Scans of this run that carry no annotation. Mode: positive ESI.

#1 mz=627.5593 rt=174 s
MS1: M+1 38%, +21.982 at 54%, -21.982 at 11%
Ion m/z | Abund [%]
91.0518 | 4
93.0758 | 4
95.0618 | 4
97.1005 | 4
107.0917 | 8
111.1196 | 8
119.0916 | 4
166.0794 | 4
172.9480 | 4
175.1506 | 4
191.1088 | 4
203.1878 | 8
234.1587 | 8
265.2569 | 4
267.2749 | 4
269.2268 | 4
339.3066 | 8
340.3144 | 4
341.3132 | 29
376.7567 | 4
395.3249 | 4
406.0739 | 4
483.5259 | 4
505.1600 | 4
559.2439 | 4
580.3981 | 4
603.5701 | 15
627.5582 | 100

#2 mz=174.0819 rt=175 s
Ion m/z | Abund [%]
40.9111 | 43
43.0564 | 43
45.0317 | 50
46.0474 | 43
47.9550 | 43
48.9676 | 43
50.0464 | 50
51.0465 | 43
51.9674 | 43
56.0546 | 100
59.0557 | 43
65.0033 | 43
72.0654 | 50
74.0244 | 100
74.9316 | 50
78.0001 | 43
80.0577 | 50
81.8813 | 43
83.0516 | 50
84.0394 | 50
85.9908 | 43
93.0637 | 43
98.0627 | 43
110.0615 | 100
111.9643 | 50
128.0513 | 50
129.0456 | 50
164.9676 | 50

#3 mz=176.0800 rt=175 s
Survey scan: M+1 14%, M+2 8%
Ion m/z | Abund [%]
41.0254 | 43
44.0133 | 50
53.0304 | 43
53.9555 | 43
55.0220 | 43
56.0483 | 100
61.0124 | 100
62.0021 | 43
64.0247 | 43
65.9826 | 43
68.0604 | 43
70.0315 | 43
71.0549 | 43
72.0499 | 50
73.0398 | 50
74.9316 | 100
76.9302 | 100
79.0612 | 43
84.0471 | 100
85.0421 | 43
86.0039 | 43
88.0227 | 50
95.0550 | 50
111.0679 | 50
112.0148 | 50
130.0710 | 100
131.0699 | 50
133.0450 | 50

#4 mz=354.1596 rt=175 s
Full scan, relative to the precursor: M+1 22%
Ion m/z | Abund [%]
122.0654 | 14
124.0751 | 7
130.0710 | 55
134.0617 | 21
136.0870 | 7
140.0651 | 7
149.0739 | 7
150.0622 | 45
152.0763 | 100
157.0769 | 7
159.1037 | 14
159.9983 | 7
161.0721 | 7
163.0867 | 21
175.1024 | 7
181.1059 | 14
188.0691 | 7
207.0809 | 21
225.0936 | 46
249.1196 | 21
263.1282 | 14
267.1282 | 28
275.1301 | 21
280.1318 | 14
281.1371 | 35
292.1604 | 21
293.1461 | 21
310.1771 | 14

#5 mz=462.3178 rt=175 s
Ion m/z | Abund [%]
44.0487 | 67
73.0482 | 67
95.9670 | 33
130.0710 | 67
147.0714 | 100
150.0485 | 33
152.0399 | 33
163.0939 | 33
184.0778 | 33
225.0893 | 33
240.9777 | 33
281.1301 | 29
282.2906 | 29
284.8465 | 29
286.2381 | 29
286.7043 | 29
287.1566 | 29
291.7593 | 29
292.1555 | 29
292.9945 | 29
293.1437 | 29
297.3721 | 29
319.1892 | 33
341.0280 | 100
394.9873 | 33
419.8969 | 33
429.1076 | 67
445.0907 | 33

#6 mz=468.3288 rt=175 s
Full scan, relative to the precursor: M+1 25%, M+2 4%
Ion m/z | Abund [%]
104.1111 | 66
184.0797 | 100
450.3184 | 7
468.3261 | 24

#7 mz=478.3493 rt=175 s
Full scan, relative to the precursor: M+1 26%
Ion m/z | Abund [%]
44.0497 | 7
86.0990 | 9
104.1082 | 69
184.0816 | 100
258.1232 | 4
285.2498 | 6
327.3049 | 4
337.2881 | 10
450.3214 | 25
468.3261 | 77

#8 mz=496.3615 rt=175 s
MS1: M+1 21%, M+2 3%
Ion m/z | Abund [%]
104.1096 | 79
184.0797 | 100
478.3517 | 11
496.3611 | 52

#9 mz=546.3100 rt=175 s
Ion m/z | Abund [%]
104.1096 | 39
184.0797 | 93
262.0601 | 5
478.3548 | 18
496.3643 | 100

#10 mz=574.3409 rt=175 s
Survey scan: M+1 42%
Ion m/z | Abund [%]
86.1003 | 3
101.1257 | 3
104.1068 | 28
182.0925 | 5
262.0624 | 66
313.2911 | 5
546.3054 | 8
556.3369 | 5
572.5670 | 3
574.3405 | 100

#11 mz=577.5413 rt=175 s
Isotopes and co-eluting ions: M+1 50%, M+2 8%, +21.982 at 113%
Ion m/z | Abund [%]
40.0661 | 3
48.0543 | 3
57.0757 | 3
67.0508 | 3
81.0719 | 7
83.0861 | 7
85.1030 | 7
95.0838 | 3
97.1006 | 7
109.1082 | 3
111.1212 | 7
135.1215 | 3
145.1704 | 3
149.1323 | 3
162.9485 | 3
207.9575 | 3
237.2313 | 7
262.0646 | 7
265.2732 | 7
267.2683 | 3
286.9328 | 3
375.0841 | 3
380.2815 | 3
454.8149 | 3
516.1966 | 3
574.3372 | 35
574.5157 | 3
577.5413 | 100

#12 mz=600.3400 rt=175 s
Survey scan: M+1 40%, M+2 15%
Ion m/z | Abund [%]
73.0603 | 9
86.1043 | 9
99.1135 | 9
109.1009 | 9
117.0759 | 9
131.0875 | 9
145.1044 | 9
166.0651 | 19
203.1820 | 9
208.0953 | 9
239.2378 | 9
240.2496 | 9
262.0555 | 9
266.1139 | 19
285.0054 | 19
288.0552 | 9
313.2737 | 28
314.2844 | 28
323.2166 | 9
323.9826 | 9
344.0817 | 28
361.0963 | 9
362.0957 | 100
503.2135 | 19
539.1484 | 9
546.5781 | 9
564.2675 | 9
577.5480 | 47

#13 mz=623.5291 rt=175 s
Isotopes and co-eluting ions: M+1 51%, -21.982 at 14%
Ion m/z | Abund [%]
67.0336 | 2
69.0716 | 7
71.0916 | 5
81.0656 | 5
85.1004 | 7
91.0559 | 7
93.0719 | 5
95.0893 | 5
97.1034 | 2
107.0903 | 2
109.1038 | 5
111.1212 | 2
125.1387 | 5
129.0728 | 2
131.0972 | 5
133.1033 | 5
135.0773 | 2
145.1162 | 2
161.1398 | 5
171.1232 | 7
173.1330 | 5
239.2486 | 7
313.2762 | 5
339.3095 | 5
362.1011 | 7
600.3364 | 9
600.5293 | 5
623.5272 | 100

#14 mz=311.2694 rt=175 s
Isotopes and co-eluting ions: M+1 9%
Ion m/z | Abund [%]
57.0746 | 33
67.0382 | 33
175.9235 | 33
186.0566 | 33
186.9452 | 33
198.0347 | 33
199.0922 | 29
203.1520 | 29
204.1688 | 33
206.1637 | 29
207.2447 | 29
221.8728 | 33
222.1052 | 33
222.8997 | 33
223.1642 | 33
223.9711 | 33
224.8385 | 67
225.0324 | 33
226.2505 | 33
226.7729 | 33
227.0651 | 100
227.8620 | 33
228.0233 | 33
228.8751 | 33
229.0963 | 67
229.8968 | 33
297.6775 | 33
307.0465 | 33

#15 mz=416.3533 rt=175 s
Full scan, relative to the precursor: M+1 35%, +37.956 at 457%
Ion m/z | Abund [%]
60.0818 | 13
64.9331 | 6
85.0317 | 46
97.0993 | 6
99.1233 | 6
111.0383 | 6
127.1560 | 6
129.0520 | 6
136.0559 | 6
144.1022 | 13
145.0519 | 19
175.9626 | 6
211.0739 | 6
237.2248 | 6
255.1693 | 6
265.0558 | 5
266.0680 | 5
267.2407 | 5
269.0772 | 5
269.1810 | 5
270.0856 | 5
296.8198 | 6
297.1928 | 6
324.0459 | 6
339.2629 | 13
398.2507 | 6
413.9540 | 6
416.3508 | 100

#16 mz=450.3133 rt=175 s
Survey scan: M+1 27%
Ion m/z | Abund [%]
44.0506 | 33
57.8918 | 33
83.0721 | 33
86.0990 | 33
136.0690 | 100
145.0485 | 33
179.0389 | 33
190.1563 | 33
191.2334 | 33
239.1660 | 33
280.2236 | 29
282.2575 | 29
283.1933 | 33
285.0814 | 29
291.1259 | 29
292.1123 | 29
295.0501 | 29
297.0498 | 29
299.9660 | 29
304.8955 | 29
305.2024 | 29
305.6961 | 29
308.2692 | 29
308.9284 | 29
339.2681 | 33
371.9145 | 33
391.2423 | 33
416.3450 | 100

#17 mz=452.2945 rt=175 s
Ion m/z | Abund [%]
81.0707 | 4
97.1048 | 8
121.1062 | 6
237.2291 | 4
311.2696 | 100

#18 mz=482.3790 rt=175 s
Ion m/z | Abund [%]
44.0497 | 23
62.0619 | 8
86.1003 | 7
104.1082 | 83
184.0816 | 100
299.2606 | 4
311.2671 | 4
341.3162 | 34
464.3352 | 13

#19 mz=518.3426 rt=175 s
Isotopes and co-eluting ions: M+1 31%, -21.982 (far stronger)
Ion m/z | Abund [%]
62.0619 | 7
86.0951 | 13
90.0236 | 7
104.1096 | 100
135.9543 | 7
148.0582 | 7
159.0700 | 13
184.0797 | 93
241.8708 | 7
253.9742 | 7
258.1277 | 7
261.2122 | 7
299.2751 | 7
305.7796 | 7
310.3231 | 7
313.2837 | 7
323.0903 | 7
341.3162 | 33
364.8098 | 7
372.2750 | 7
380.1418 | 7
381.3154 | 7
457.2338 | 26
459.2736 | 20
464.3262 | 20
475.2462 | 13
482.3405 | 62
518.3477 | 20

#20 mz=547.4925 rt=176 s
Ion m/z | Abund [%]
67.0589 | 18
81.0732 | 9
83.0861 | 9
86.0977 | 9
95.0824 | 9
104.1096 | 9
105.1129 | 9
107.0874 | 9
121.1047 | 9
125.1356 | 18
135.1215 | 9
145.9385 | 9
149.1323 | 9
175.8899 | 18
184.0854 | 9
209.1874 | 9
219.2139 | 9
237.2313 | 18
244.0417 | 9
247.2465 | 9
262.0601 | 18
263.0644 | 9
265.2640 | 9
286.2500 | 9
370.2116 | 9
459.2766 | 18
486.2560 | 18
547.4886 | 100

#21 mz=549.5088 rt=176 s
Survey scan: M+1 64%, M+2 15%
Ion m/z | Abund [%]
57.0703 | 3
67.0520 | 7
69.0716 | 7
71.0893 | 3
81.0757 | 7
83.0849 | 7
85.1056 | 3
95.0852 | 7
97.1048 | 7
99.1191 | 3
109.1053 | 10
121.1109 | 7
123.1220 | 7
125.1010 | 7
130.8768 | 3
135.1215 | 3
137.1367 | 7
149.1357 | 7
153.1319 | 3
154.9966 | 3
184.0816 | 3
213.2519 | 3
219.2264 | 7
237.2291 | 10
426.0736 | 7
547.3143 | 7
547.4886 | 10
549.5029 | 100

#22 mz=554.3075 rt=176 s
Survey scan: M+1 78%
Ion m/z | Abund [%]
52.0809 | 16
71.0395 | 16
98.9233 | 16
104.1139 | 100
106.0762 | 16
123.1267 | 16
136.0608 | 16
162.8015 | 16
177.0474 | 16
179.0502 | 48
184.0778 | 32
285.0458 | 32
288.7855 | 16
338.0810 | 16
340.0555 | 32
357.0750 | 16
358.9417 | 16
393.0680 | 32
395.0627 | 16
396.0018 | 16
444.0625 | 16
446.0786 | 16
457.2248 | 65
462.2843 | 16
526.2326 | 32
536.2969 | 32
549.5161 | 65
554.3101 | 65

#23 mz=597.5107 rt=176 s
Ion m/z | Abund [%]
55.0553 | 17
57.0703 | 17
71.0952 | 17
91.0586 | 17
95.0824 | 17
104.1024 | 17
105.0611 | 17
149.1357 | 17
157.0786 | 17
182.1798 | 17
185.1357 | 17
222.9480 | 17
239.2421 | 17
311.2795 | 17
313.1071 | 17
313.2837 | 69
323.7954 | 15
343.0788 | 17
361.1043 | 34
362.0957 | 17
367.2943 | 34
376.1872 | 15
387.3520 | 17
396.2647 | 15
402.7028 | 15
519.0231 | 17
554.2869 | 17
597.5162 | 100

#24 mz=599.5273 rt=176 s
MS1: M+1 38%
Ion m/z | Abund [%]
56.9961 | 4
69.0728 | 4
71.0857 | 4
79.0587 | 4
81.0770 | 8
83.0849 | 8
85.1056 | 12
93.0786 | 4
95.0907 | 4
97.0965 | 8
119.0979 | 4
121.1016 | 4
123.1251 | 4
133.0969 | 4
137.1383 | 4
138.0797 | 4
145.1010 | 4
161.1381 | 8
203.1840 | 12
239.2486 | 8
265.1084 | 8
311.2646 | 8
313.2911 | 35
362.1011 | 8
363.1046 | 8
597.3375 | 8
597.5093 | 8
599.5309 | 100

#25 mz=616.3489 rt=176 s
Ion m/z | Abund [%]
42.9974 | 33
99.1191 | 67
104.1154 | 33
120.0091 | 33
121.1062 | 33
223.0466 | 33
233.1729 | 33
258.8010 | 33
269.2409 | 33
277.8759 | 33
313.2787 | 67
326.7356 | 33
341.3084 | 33
361.0989 | 67
364.1418 | 29
365.1884 | 29
437.2330 | 33
474.7316 | 33
483.0785 | 33
498.2729 | 33
520.3270 | 33
542.2268 | 33
555.1773 | 33
556.3369 | 100
587.5510 | 33
598.4888 | 33
599.5413 | 100
616.3434 | 100

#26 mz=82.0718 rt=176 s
Ion m/z | Abund [%]
40.0216 | 86
41.0182 | 86
42.0370 | 86
51.0757 | 86
52.0292 | 100
53.9390 | 86
54.0444 | 86
55.0387 | 86
60.0698 | 86
60.9027 | 86
61.0267 | 86
61.9524 | 86
62.9698 | 86
65.9621 | 86
67.0313 | 86
70.9283 | 86
74.9463 | 86
77.9319 | 100

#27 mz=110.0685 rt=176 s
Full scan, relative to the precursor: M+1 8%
Ion m/z | Abund [%]
52.0312 | 5
54.0433 | 56
58.0706 | 12
82.0709 | 100

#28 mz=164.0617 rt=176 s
Ion m/z | Abund [%]
43.0619 | 4
45.9683 | 5
47.0022 | 4
49.0394 | 4
52.0201 | 4
53.0376 | 4
53.9390 | 4
54.0433 | 10
56.0105 | 4
56.9102 | 4
57.0332 | 4
58.0695 | 5
64.0416 | 4
66.0112 | 4
68.0395 | 5
69.0471 | 10
82.0722 | 20
92.0268 | 20
94.0438 | 10
96.0593 | 10
110.0749 | 10
119.0366 | 100
121.0537 | 25
122.0422 | 4
122.8493 | 4
146.0507 | 5
147.0306 | 30
164.0628 | 20

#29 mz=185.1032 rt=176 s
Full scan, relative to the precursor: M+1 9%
Ion m/z | Abund [%]
58.0706 | 5
82.0722 | 38
110.0690 | 100

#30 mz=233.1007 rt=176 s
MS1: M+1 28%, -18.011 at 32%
Ion m/z | Abund [%]
54.0444 | 4
58.0717 | 16
82.0709 | 46
110.0675 | 100
130.0727 | 4
159.0966 | 4
169.0815 | 5
170.0642 | 5

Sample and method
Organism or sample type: Homo sapiens
MS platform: ABI Sciex 6600 TripleTOF
Preparation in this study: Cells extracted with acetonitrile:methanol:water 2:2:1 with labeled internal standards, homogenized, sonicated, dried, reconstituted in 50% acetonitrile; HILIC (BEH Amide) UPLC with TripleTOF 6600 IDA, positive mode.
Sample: material: breast cancer cells; strain: MCF-7; genotype: wild type; chromatography: Reversed phase; ACQUITY UPLC BEH Amide (100 x 2.1mm,1.7um)
Data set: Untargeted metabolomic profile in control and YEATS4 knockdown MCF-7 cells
